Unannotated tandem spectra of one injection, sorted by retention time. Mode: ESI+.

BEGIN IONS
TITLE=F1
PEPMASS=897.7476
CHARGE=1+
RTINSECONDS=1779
640.5056 100
639.4041 62
614.3791 62
613.4991 22
600.3159 18
320.2079 22
319.2647 25
END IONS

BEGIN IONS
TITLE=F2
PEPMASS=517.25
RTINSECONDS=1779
500.5312 29
499.5648 12
499.0590 65
498.3898 100
489.2299 13
474.0605 12
473.3234 41
470.4209 17
459.3394 23
457.5291 29
448.9134 69
435.2024 13
425.4261 10
420.3163 13
401.7245 23
394.2094 18
393.3011 14
381.4194 18
380.7207 36
380.2027 29
373.1137 13
363.7276 12
353.0014 21
313.3907 15
312.8210 10
261.1624 11
212.1342 13
190.8438 10
END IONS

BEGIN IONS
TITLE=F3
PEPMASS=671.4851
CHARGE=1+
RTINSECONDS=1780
653.3493 14
610.3869 3
602.5032 3
589.4402 4
551.4044 4
509.6852 3
491.4708 7
474.4430 4
473.0945 5
467.1499 3
411.2653 3
403.1799 3
393.2769 31
376.3431 3
375.1829 100
373.1405 3
319.2693 59
303.1992 5
301.0998 11
END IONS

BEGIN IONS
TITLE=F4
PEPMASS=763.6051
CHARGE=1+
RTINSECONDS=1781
703.7455 9
703.1718 10
694.5376 3
643.3000 6
626.6375 4
602.1068 6
393.2578 100
END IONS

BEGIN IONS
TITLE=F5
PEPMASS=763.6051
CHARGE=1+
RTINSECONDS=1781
746.5264 17
706.5324 3
705.6636 6
705.0906 12
704.3983 21
703.4612 5
695.8104 7
663.0329 4
648.4996 4
644.5632 14
643.3493 4
628.0132 4
604.4321 5
588.6780 5
585.3073 7
575.0587 4
497.9593 9
424.9658 4
394.3405 100
393.2568 81
374.2023 4
333.2280 6
END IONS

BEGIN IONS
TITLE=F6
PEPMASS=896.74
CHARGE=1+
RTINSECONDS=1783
832.8500 3
816.5324 3
760.6624 7
639.4907 100
614.4000 3
613.4617 70
579.8762 3
319.2241 40
END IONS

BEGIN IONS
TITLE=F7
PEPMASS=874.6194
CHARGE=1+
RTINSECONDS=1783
857.1733 9
856.6583 46
855.9119 7
838.4506 12
829.5580 12
821.4245 12
820.7873 13
814.4905 10
813.7599 11
806.6634 21
797.6124 6
788.4051 11
781.7474 15
768.1466 10
754.6584 35
715.5278 9
706.4066 7
617.5349 88
616.4797 100
611.5800 14
589.1128 5
577.6337 21
576.8738 9
563.2374 10
551.9675 13
533.6292 7
404.9144 8
320.8669 5
END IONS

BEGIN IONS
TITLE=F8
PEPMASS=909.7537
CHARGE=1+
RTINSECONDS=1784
893.3184 6
883.9257 7
865.5098 6
864.9106 11
851.3162 14
843.8257 6
837.8438 6
767.4711 8
655.5227 34
654.4304 43
653.7098 32
640.2452 11
637.5723 6
628.5660 9
627.7332 11
626.5885 10
625.8037 8
615.5975 21
614.4435 85
613.4402 51
605.3240 18
552.8500 7
541.2155 8
513.3371 100
444.2258 11
432.9833 7
428.8945 6
319.2068 10
END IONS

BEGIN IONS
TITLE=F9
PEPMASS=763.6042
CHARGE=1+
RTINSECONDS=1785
746.3266 7
730.7837 12
728.8907 6
712.5473 18
705.4952 100
693.8088 7
665.9473 6
657.9297 15
657.1996 7
645.5240 6
638.7927 12
633.3900 7
629.3110 7
628.7429 10
606.7000 14
605.3620 11
603.3269 8
600.0013 7
597.9735 6
595.4233 9
594.5738 7
583.6865 11
508.8675 33
492.4729 10
465.3309 6
394.2672 16
393.4096 22
373.1148 7
END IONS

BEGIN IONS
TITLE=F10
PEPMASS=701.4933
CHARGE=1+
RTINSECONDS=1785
683.4432 100
657.3104 4
653.1704 6
641.6084 11
632.7547 22
626.3859 9
613.4885 10
591.3101 5
584.4732 5
553.3063 7
543.2756 9
529.2850 3
523.5884 9
520.2791 4
518.3657 4
499.2253 6
476.2822 4
473.3259 5
435.3369 4
394.7179 10
393.2918 3
363.4438 12
362.3906 5
323.3483 6
316.0710 4
287.0494 6
206.8401 5
END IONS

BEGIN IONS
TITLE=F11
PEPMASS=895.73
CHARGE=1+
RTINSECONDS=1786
877.5656 74
848.8640 77
835.6835 51
775.3710 100
709.3978 52
621.8215 72
614.6089 96
497.6740 52
END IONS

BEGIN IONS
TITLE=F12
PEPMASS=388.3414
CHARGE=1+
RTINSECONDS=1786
371.1559 14
370.1548 100
369.2000 12
360.2779 6
358.1979 6
356.2856 7
352.9846 14
346.2344 21
343.2825 6
331.9482 5
331.3205 27
320.8624 9
320.1164 15
307.0060 21
306.1339 20
302.7771 6
296.1978 23
276.0186 21
266.0022 9
258.9149 6
239.1672 7
220.0298 5
216.9275 8
215.2592 7
209.9440 5
200.1117 7
174.0688 6
169.2020 7
END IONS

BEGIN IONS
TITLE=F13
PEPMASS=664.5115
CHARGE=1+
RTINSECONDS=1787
647.5252 8
646.2725 7
608.2646 100
607.1077 7
605.4026 33
604.3969 4
599.0637 5
596.4926 5
552.1122 26
551.2790 8
548.6257 6
545.5374 14
544.3170 4
533.4518 6
528.0126 5
504.4606 6
497.4514 8
495.8979 10
485.2171 4
479.4068 5
475.4733 6
467.2874 5
453.3618 42
449.2551 6
419.3936 5
412.1103 4
360.8811 4
212.0942 78
END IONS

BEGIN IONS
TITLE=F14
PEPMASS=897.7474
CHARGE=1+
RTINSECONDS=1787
830.8153 3
829.7684 3
769.0774 4
762.7293 4
642.5127 8
641.5066 100
640.6118 7
616.3791 10
615.4297 32
614.6233 3
614.1188 6
613.4323 53
599.6491 5
321.1706 24
319.2274 38
END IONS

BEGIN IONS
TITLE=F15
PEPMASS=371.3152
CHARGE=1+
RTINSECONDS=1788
356.0623 14
355.4144 5
354.1155 31
344.2698 11
327.1326 9
316.2579 6
314.2437 5
313.3311 4
312.2399 6
304.0331 5
301.1645 6
291.1124 5
290.1900 40
272.1350 7
259.9939 93
258.9707 100
256.7315 31
241.9877 42
240.9505 22
240.1736 10
221.2723 4
220.1182 10
147.9648 36
146.9513 68
129.8533 34
129.0361 88
111.8857 10
110.8745 22
END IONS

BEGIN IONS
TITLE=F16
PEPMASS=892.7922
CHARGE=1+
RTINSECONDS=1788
858.0825 9
857.5032 6
847.2185 8
840.3478 7
834.8445 8
833.5793 100
832.7053 4
811.4985 3
789.4246 5
773.4561 27
763.5380 4
757.4847 12
747.8644 3
730.5285 4
719.6155 6
712.3892 9
681.9493 5
659.7748 5
656.4747 12
653.8619 5
631.5096 11
619.3235 7
595.3318 7
577.5893 8
555.3156 15
544.9809 12
522.2650 8
517.3207 13
END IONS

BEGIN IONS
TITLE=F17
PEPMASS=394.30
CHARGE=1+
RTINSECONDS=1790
377.0817 4
376.2734 9
366.3739 6
365.8381 10
359.0908 4
352.7415 3
348.9948 4
338.0752 6
337.0069 4
325.8799 3
312.2768 9
282.1625 68
281.1033 100
277.0857 3
266.2362 5
264.3064 6
232.1730 4
230.9360 3
END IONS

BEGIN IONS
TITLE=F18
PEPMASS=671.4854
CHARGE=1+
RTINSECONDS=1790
655.4000 7
654.4174 7
554.4732 3
536.6224 4
379.3312 3
376.4237 21
375.2466 100
320.3400 4
319.2134 82
236.0694 4
END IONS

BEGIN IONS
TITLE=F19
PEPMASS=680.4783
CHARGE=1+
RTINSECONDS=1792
663.3263 100
661.4769 50
645.1577 22
635.3917 10
620.5507 34
619.7897 6
613.0450 32
612.5217 9
595.2513 14
591.0364 24
574.1248 6
573.2056 7
567.6602 8
564.3492 30
562.0312 17
551.4030 6
550.4873 10
543.8589 17
535.4993 14
505.5778 19
488.5193 9
477.4098 6
476.2031 9
444.0814 6
435.3430 12
423.0870 24
398.2868 8
336.1977 6
END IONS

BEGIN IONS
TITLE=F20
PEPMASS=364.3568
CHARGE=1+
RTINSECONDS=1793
347.2081 8
346.3448 9
322.3982 5
318.9843 4
308.2383 12
297.0218 4
294.2243 13
283.1953 4
282.2635 100
265.2487 11
247.1904 27
238.1928 5
227.9225 4
226.8637 6
224.1772 8
210.1753 15
196.2354 14
182.0991 5
168.1231 7
149.1956 5
137.0043 3
135.0939 8
127.9714 4
120.9654 4
109.1264 3
END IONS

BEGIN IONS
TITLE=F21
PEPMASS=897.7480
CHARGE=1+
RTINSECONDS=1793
881.1210 15
862.9697 6
841.8029 9
841.2855 6
839.6039 8
831.4703 15
799.7414 7
787.5416 7
763.2268 5
703.8039 5
683.0531 11
643.5704 25
642.5041 100
641.4717 76
640.8436 7
630.3502 5
617.6749 5
616.5961 35
615.1947 15
614.4564 55
613.6709 9
607.8843 8
539.1506 9
322.2718 25
321.3259 37
319.2741 20
293.2005 5
261.1463 5
END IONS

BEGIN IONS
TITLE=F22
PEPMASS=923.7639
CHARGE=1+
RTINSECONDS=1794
908.3206 8
889.6760 3
865.5240 9
789.1830 3
788.6595 19
753.6071 8
740.9059 4
720.6199 3
668.4456 11
667.6434 4
642.5605 100
641.5327 59
640.5143 43
639.6697 17
634.5120 5
628.4233 15
626.5062 4
613.5605 14
497.1491 3
429.2450 10
320.3761 4
319.2999 22
END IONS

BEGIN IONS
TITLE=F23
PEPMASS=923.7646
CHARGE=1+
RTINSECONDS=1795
864.7411 5
863.8468 3
818.3990 4
667.4833 4
641.5122 100
640.5646 7
639.5220 46
627.6187 5
625.4861 4
605.7968 3
428.9317 3
321.2660 11
319.2954 18
END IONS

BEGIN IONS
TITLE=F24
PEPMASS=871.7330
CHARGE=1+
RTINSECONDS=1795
854.4528 7
840.7258 4
826.1145 11
803.4526 8
754.2039 5
616.3626 3
615.4244 100
614.3784 4
600.8447 4
562.8860 6
527.0753 3
321.1459 16
319.1519 7
END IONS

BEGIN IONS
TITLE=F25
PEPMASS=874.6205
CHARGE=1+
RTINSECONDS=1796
857.8533 17
857.0495 34
844.8650 10
839.3604 32
822.4931 13
815.6121 100
815.0468 9
813.4003 37
807.2659 44
773.4714 8
757.0336 19
755.6098 12
754.9606 27
749.0938 43
738.3911 43
717.3701 9
700.2827 9
650.1547 27
618.7414 12
604.2665 18
578.5703 14
547.4907 20
466.8848 5
465.5603 26
447.4036 15
429.2828 25
396.3925 22
322.1198 19
END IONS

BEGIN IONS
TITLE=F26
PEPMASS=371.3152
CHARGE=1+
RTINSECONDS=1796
371.3135 11
356.3508 3
355.1974 9
353.2744 3
329.1732 7
290.0988 4
258.9921 100
240.8197 31
146.9951 54
128.9102 61
111.0616 13
END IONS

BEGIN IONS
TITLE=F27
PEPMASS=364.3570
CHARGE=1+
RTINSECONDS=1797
308.3260 13
295.3148 5
294.2769 11
283.3126 24
282.2623 100
280.2585 8
265.2250 14
252.3031 14
248.2138 7
247.1924 34
238.1231 14
224.2205 13
210.1977 18
196.0987 16
191.1302 6
182.0139 9
168.0300 3
163.2028 8
149.1765 7
134.9478 6
128.0596 5
120.9442 5
111.0031 4
END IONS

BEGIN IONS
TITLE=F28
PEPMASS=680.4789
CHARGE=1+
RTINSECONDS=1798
664.7397 25
663.4565 100
662.5709 47
637.3494 18
635.7028 16
635.0439 35
624.6160 36
623.5766 38
621.5938 97
620.2346 28
613.8464 27
608.2695 41
569.3094 55
565.8557 43
544.6265 27
505.3140 20
493.8502 23
489.2135 14
476.8994 19
460.4650 25
441.1824 35
418.3180 28
413.0576 29
402.3654 27
359.3423 14
340.0730 40
327.1864 35
326.1967 14
END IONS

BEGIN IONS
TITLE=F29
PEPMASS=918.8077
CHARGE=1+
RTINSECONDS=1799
901.3201 18
890.4182 71
882.4938 21
875.7488 16
874.4629 43
858.7119 100
858.2010 11
832.4599 39
804.5202 39
798.6226 12
782.8274 41
778.2653 34
766.5029 16
738.4183 34
713.6390 39
661.6412 30
660.5214 54
653.8959 32
635.3840 11
633.6150 19
630.4531 53
626.7997 38
620.4451 15
619.8223 26
619.2809 9
601.7062 15
582.5555 25
339.3636 11
END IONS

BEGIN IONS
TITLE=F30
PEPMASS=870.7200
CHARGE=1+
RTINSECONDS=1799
832.1945 3
822.4146 5
802.5569 10
762.4083 5
752.8673 5
750.4100 10
734.4468 13
666.6726 7
661.6652 11
613.5811 100
613.0063 7
591.5932 10
414.9214 8
319.2553 45
END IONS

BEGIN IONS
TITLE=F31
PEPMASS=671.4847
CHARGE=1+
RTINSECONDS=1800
652.3867 8
602.6912 6
556.0975 4
555.5739 4
534.5311 5
393.4159 13
375.2113 100
333.3246 4
319.2488 45
END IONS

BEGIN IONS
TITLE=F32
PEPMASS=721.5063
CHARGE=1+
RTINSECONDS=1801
704.2493 6
703.4595 22
691.1234 4
675.6746 6
663.5565 9
661.5416 100
653.1794 18
628.2265 11
594.9784 5
592.6205 5
585.1011 21
578.3771 9
566.6937 6
552.9561 5
532.5058 9
495.6661 4
484.0729 6
472.4464 5
451.2307 5
448.7831 10
405.8516 5
380.2063 3
228.2531 4
END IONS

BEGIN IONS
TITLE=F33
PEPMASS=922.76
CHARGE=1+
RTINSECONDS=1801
885.7983 4
862.4799 13
766.7091 5
733.8858 3
665.6669 4
639.4796 100
637.5858 3
625.6757 9
603.3926 3
319.2840 12
END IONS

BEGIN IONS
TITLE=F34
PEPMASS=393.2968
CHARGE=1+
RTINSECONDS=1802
376.1598 3
343.2837 3
281.1162 100
END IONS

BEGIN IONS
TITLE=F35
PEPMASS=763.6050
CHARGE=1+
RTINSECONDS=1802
745.4908 11
719.5347 19
704.3108 16
703.4346 51
694.7203 9
683.0591 4
678.1281 7
665.3665 6
657.1583 6
655.6943 10
654.1179 5
604.4257 7
594.7415 4
583.2853 8
581.1424 5
571.3191 10
558.7186 5
527.4235 4
509.1130 6
507.5277 3
479.3692 4
463.5468 3
449.0028 7
435.1702 3
432.3111 5
393.2788 100
298.9279 4
END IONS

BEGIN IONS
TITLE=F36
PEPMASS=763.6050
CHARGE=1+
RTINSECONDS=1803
747.6484 16
746.8914 33
746.1354 33
706.7449 28
705.3721 9
704.4863 44
696.5382 32
682.5359 9
655.9330 15
648.7532 33
645.6724 14
644.7836 10
623.0269 9
604.1805 18
603.3240 18
602.1686 12
601.0264 27
592.4487 9
584.7765 27
560.6365 19
555.0998 12
546.3413 13
526.5164 24
501.5091 10
465.4064 11
430.9850 15
394.3105 100
393.1847 62
END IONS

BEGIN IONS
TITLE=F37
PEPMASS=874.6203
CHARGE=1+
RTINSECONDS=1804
856.5093 27
855.6692 21
846.4074 9
815.5361 10
814.3130 12
812.7950 4
806.5297 23
806.0007 17
785.6340 7
768.3377 12
754.6522 24
737.9392 42
677.0305 10
670.3299 15
649.0275 6
617.5404 100
616.4420 42
607.7871 5
595.6116 4
589.2888 25
557.4011 11
551.5275 27
514.2442 16
513.2922 5
502.5790 12
478.3131 9
323.1791 18
283.1263 7
END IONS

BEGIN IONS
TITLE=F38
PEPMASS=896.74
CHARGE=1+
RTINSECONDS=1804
838.4859 3
760.6197 5
639.4623 100
613.3928 70
577.7641 4
482.4651 4
319.2007 37
END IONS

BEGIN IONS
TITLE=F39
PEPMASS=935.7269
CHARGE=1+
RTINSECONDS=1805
919.3539 4
877.2753 68
876.3701 7
874.9893 4
873.9697 7
868.9109 11
865.8803 9
817.3507 6
801.3365 4
800.7838 3
767.4758 10
762.4994 4
757.3012 9
696.9875 5
680.7574 4
654.6911 14
653.3661 59
640.5685 100
639.4348 66
638.7761 4
635.5438 4
633.4219 4
621.4906 14
577.5091 5
533.1742 5
END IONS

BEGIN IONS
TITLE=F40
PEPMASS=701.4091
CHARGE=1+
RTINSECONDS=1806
691.8499 20
683.4510 100
682.4239 10
681.3291 16
657.4009 24
655.0233 19
643.4962 15
641.4950 14
637.2812 10
633.0191 64
618.7638 14
617.5048 26
616.8547 24
615.2878 6
585.2705 20
566.3602 9
565.1266 10
564.5451 22
541.2584 9
519.3986 7
490.1428 8
465.1521 7
433.2404 14
431.3283 10
403.2538 6
358.4158 6
277.2256 7
247.1531 7
END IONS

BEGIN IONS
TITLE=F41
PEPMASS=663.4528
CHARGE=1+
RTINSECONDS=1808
608.2832 100
607.2794 94
552.2526 38
551.1262 33
496.1749 6
212.1707 20
END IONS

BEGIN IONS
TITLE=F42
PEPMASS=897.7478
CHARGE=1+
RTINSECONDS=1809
840.4244 5
838.3372 5
762.5972 3
731.0706 4
642.4839 17
641.4617 100
640.5746 9
627.3970 3
615.4648 34
614.3206 10
613.4611 36
602.4722 3
577.6301 4
463.3234 4
321.3331 25
319.3552 56
END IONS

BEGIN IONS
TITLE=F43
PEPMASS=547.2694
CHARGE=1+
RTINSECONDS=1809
533.2410 9
532.1935 71
529.1864 23
520.3987 37
519.2835 100
518.4321 28
517.1879 54
516.3011 96
515.1602 69
505.2351 17
504.2491 77
503.0759 12
492.3443 11
491.4410 20
490.9041 6
489.2484 19
488.2818 71
487.3413 77
478.6936 19
477.3410 6
476.1380 23
475.1743 19
473.2400 7
462.3608 6
460.2269 16
447.3192 6
410.7751 9
375.2333 6
END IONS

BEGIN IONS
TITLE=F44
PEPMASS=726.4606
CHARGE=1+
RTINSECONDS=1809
697.7163 38
683.0666 27
682.4185 92
680.3834 36
668.6573 23
667.4342 38
666.2925 28
664.1489 36
658.3690 53
657.7012 15
646.6164 31
644.1738 30
642.8682 29
595.7292 25
593.2501 34
590.7894 85
589.7747 100
576.5685 32
564.8214 18
552.8439 25
505.0608 69
491.1487 22
471.6610 15
453.2283 26
434.2791 26
431.3380 16
430.7727 32
306.1938 18
END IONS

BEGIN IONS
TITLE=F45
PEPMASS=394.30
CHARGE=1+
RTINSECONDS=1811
376.0704 44
364.1544 8
358.0334 4
352.9535 25
351.2152 10
350.3659 13
344.2887 3
326.2367 10
325.3917 15
313.2333 7
312.3695 17
310.2842 11
308.2602 5
282.1689 100
281.2508 68
278.0231 3
259.8153 12
258.8892 14
254.0304 6
242.9720 5
221.1745 9
186.0030 4
176.9355 16
169.0643 14
162.1661 4
END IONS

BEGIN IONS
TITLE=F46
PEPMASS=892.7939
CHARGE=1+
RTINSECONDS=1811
876.5583 10
858.0342 6
847.3339 3
833.5176 100
825.4318 13
824.9087 11
791.4940 4
776.6801 3
775.1948 5
773.6545 18
757.8128 5
658.3223 4
656.4908 4
637.2323 6
619.5093 6
609.7680 9
593.6471 8
591.6125 4
508.9953 9
424.6758 3
417.3334 3
297.2465 4
END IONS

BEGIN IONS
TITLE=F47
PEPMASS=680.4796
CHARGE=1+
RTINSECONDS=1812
663.3058 100
662.4050 9
661.3877 21
644.2884 5
621.4715 6
620.4279 5
619.7811 3
561.4130 5
554.1398 6
530.3177 5
521.4897 7
518.3049 3
488.7071 5
485.3296 3
447.0334 5
435.4144 5
399.2957 7
358.0028 6
357.3984 5
238.1289 6
212.1397 4
END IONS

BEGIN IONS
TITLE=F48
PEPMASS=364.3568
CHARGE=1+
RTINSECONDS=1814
346.9135 3
346.3616 4
321.9865 4
308.2732 8
294.1919 8
283.2715 4
282.2198 100
280.1597 12
265.2885 13
247.2374 27
238.1580 6
227.9754 4
224.2518 16
210.0392 11
196.1539 16
191.2378 4
182.2231 8
177.1251 9
168.1090 5
163.0618 10
149.1610 6
135.0537 5
126.0990 4
121.0317 6
114.0026 4
109.0147 3
107.0097 3
END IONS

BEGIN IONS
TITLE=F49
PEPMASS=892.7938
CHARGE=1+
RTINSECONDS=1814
874.5443 26
857.9011 37
839.2624 51
832.9084 59
756.6416 57
724.3653 37
684.6462 54
681.7002 33
635.6404 100
601.6359 86
593.7151 23
552.4430 23
551.1631 93
513.6080 87
END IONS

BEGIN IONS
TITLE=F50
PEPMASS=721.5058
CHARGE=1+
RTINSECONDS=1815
705.2784 7
704.4257 15
703.6113 11
678.4974 32
675.8163 14
666.6201 17
663.2047 44
662.4514 100
660.7318 29
654.7134 47
639.4426 9
612.6188 21
604.9806 23
602.5248 39
592.8893 34
586.8894 8
586.1141 12
555.3899 28
554.5848 17
546.8912 8
530.8146 15
489.3794 12
485.3844 21
464.2273 28
386.3810 8
379.9954 17
367.2907 11
295.2027 15
END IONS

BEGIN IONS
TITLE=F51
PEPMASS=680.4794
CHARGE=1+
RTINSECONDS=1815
665.4731 89
664.3953 35
663.7964 45
652.8775 23
650.5709 21
646.5557 32
645.7523 24
644.1839 26
638.4459 64
637.6800 39
623.5295 66
621.3634 55
600.4722 100
583.7283 32
577.2297 40
566.4522 48
565.2592 77
546.8124 45
525.2858 23
518.5016 32
516.9828 28
497.3453 52
472.4687 46
431.1851 29
393.4221 22
380.3275 21
370.0822 35
327.9991 29
END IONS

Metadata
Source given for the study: sea water
Instrument: TSQ Vantage (Thermo Scientific)
This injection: method: reverse phase LC, TSQ Vantage SRM, ESI; material: surface seawater; setting: coastal bay, surface water
Project: MetaboLights MTBLS293 - GNPS Metabolites from surface seawater collected in Narragansett Bay
